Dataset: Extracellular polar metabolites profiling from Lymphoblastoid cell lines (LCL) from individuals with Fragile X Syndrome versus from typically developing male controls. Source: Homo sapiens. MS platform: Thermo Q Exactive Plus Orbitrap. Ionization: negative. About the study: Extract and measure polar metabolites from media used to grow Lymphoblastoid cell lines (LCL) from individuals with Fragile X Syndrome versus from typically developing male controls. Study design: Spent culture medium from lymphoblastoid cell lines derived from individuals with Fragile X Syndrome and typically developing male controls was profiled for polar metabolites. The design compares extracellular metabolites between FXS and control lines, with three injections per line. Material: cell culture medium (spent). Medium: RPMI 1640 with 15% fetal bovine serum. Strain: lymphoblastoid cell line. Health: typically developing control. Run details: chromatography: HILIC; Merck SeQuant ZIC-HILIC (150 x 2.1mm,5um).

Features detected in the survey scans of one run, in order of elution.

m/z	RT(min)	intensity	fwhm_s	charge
134.864	7.47	2.7e5	22	-
262.996	7.47	2.3e5	13	-
368.125	7.47	2.0e5	8	-
172.957	7.47	1.2e5	14	-
370.124	7.47	1.1e5	8	1
195.905	7.47	1.1e5	17	-
360.011	7.47	7.0e4	7	-
332.860	7.47	4.8e4	7	-
258.837	7.47	4.7e4	13	-
175.062	7.49	4.5e5	6	-
107.024	7.49	4.4e5	6	-
186.078	7.49	4.3e5	6	-
110.035	7.49	3.9e5	6	-
99.019	7.49	3.1e5	6	-
202.073	7.49	2.7e5	6	-
177.077	7.49	2.7e5	6	-
216.089	7.49	2.5e5	6	-
260.998	7.49	2.4e5	13	-
162.066	7.49	2.4e5	6	-
160.051	7.49	2.3e5	4	-
180.826	7.49	2.2e5	11	-
173.082	7.49	2.1e5	29	-
140.871	7.49	1.6e5	14	-
225.089	7.49	1.6e5	3	-
166.061	7.49	1.6e5	4	-
196.063	7.49	1.5e5	4	-
133.040	7.49	1.5e5	4	-
236.963	7.49	1.5e5	9	-
228.089	7.49	1.4e5	4	-
174.839	7.49	1.3e5	14	-
184.858	7.49	1.3e5	16	-
183.067	7.49	1.1e5	4	-
255.100	7.49	1.1e5	4	-
241.084	7.49	1.1e5	4	-
268.902	7.49	7.9e4	14	-
346.891	7.49	7.8e4	16	-
227.070	7.49	7.2e4	4	-
257.116	7.49	6.9e4	4	-
134.843	7.49	6.3e4	6	-
217.083	7.49	6.0e4	7	-
211.028	7.49	5.6e4	6	-
221.068	7.49	5.3e4	4	-
110.925	7.49	5.1e4	10	-
330.919	7.49	5.0e4	12	-
281.116	7.49	4.9e4	4	-
144.066	7.49	4.9e4	6	-
239.069	7.49	4.8e4	3	-
177.859	7.52	4.7e5	17	-
176.858	7.52	3.5e5	17	-
288.909	7.52	2.6e5	16	-
182.856	7.52	2.5e5	19	-
169.831	7.52	2.5e5	24	-
179.856	7.52	1.6e5	14	-
170.832	7.52	1.4e5	27	-
230.061	7.52	1.2e5	4	-
158.033	7.52	1.1e5	17	-
325.095	7.52	1.1e5	9	-
198.954	7.52	9.5e4	10	-
233.924	7.52	9.1e4	13	1
293.055	7.52	7.3e4	9	-
272.883	7.52	7.2e4	17	-
312.909	7.52	5.0e4	13	-
193.013	7.54	3.6e5	14	-
363.023	7.54	2.2e5	13	-
220.101	7.54	1.8e5	13	-
210.931	7.54	1.8e5	19	-
180.855	7.54	1.7e5	16	-
217.058	7.54	1.5e5	12	-
195.010	7.54	1.4e5	12	-
181.856	7.54	1.1e5	17	-
140.009	7.54	7.3e4	6	-
366.886	7.54	5.4e4	12	-
288.877	7.54	5.3e4	13	-
176.836	7.54	5.1e4	6	-
286.048	7.54	1.5e5	9	-
364.889	7.54	1.1e5	13	-
370.869	7.54	5.7e4	12	-
182.861	7.56	3.2e5	17	-
131.035	7.56	2.5e5	6	-
246.057	7.56	2.5e5	16	-
145.061	7.56	2.2e5	12	-
267.035	7.56	1.5e5	13	-
206.071	7.56	1.5e5	13	-
118.898	7.56	7.2e4	16	-
133.886	7.56	7.1e4	14	-
159.040	7.56	6.6e4	6	-
240.871	7.56	6.6e4	10	-
127.075	7.56	6.2e4	10	-
150.888	7.56	6.0e4	9	-
313.041	7.56	5.9e4	14	-
97.930	7.56	5.7e4	9	-
289.909	7.56	5.7e4	9	-
255.837	7.56	5.0e4	4	-
270.899	7.56	4.9e4	14	-
243.045	7.56	4.8e4	10	-
191.857	7.56	4.8e4	6	-
441.000	7.56	4.7e4	12	-
362.027	7.57	4.9e4	14	-
174.860	7.59	4.7e5	17	-
344.928	7.59	4.0e5	14	-
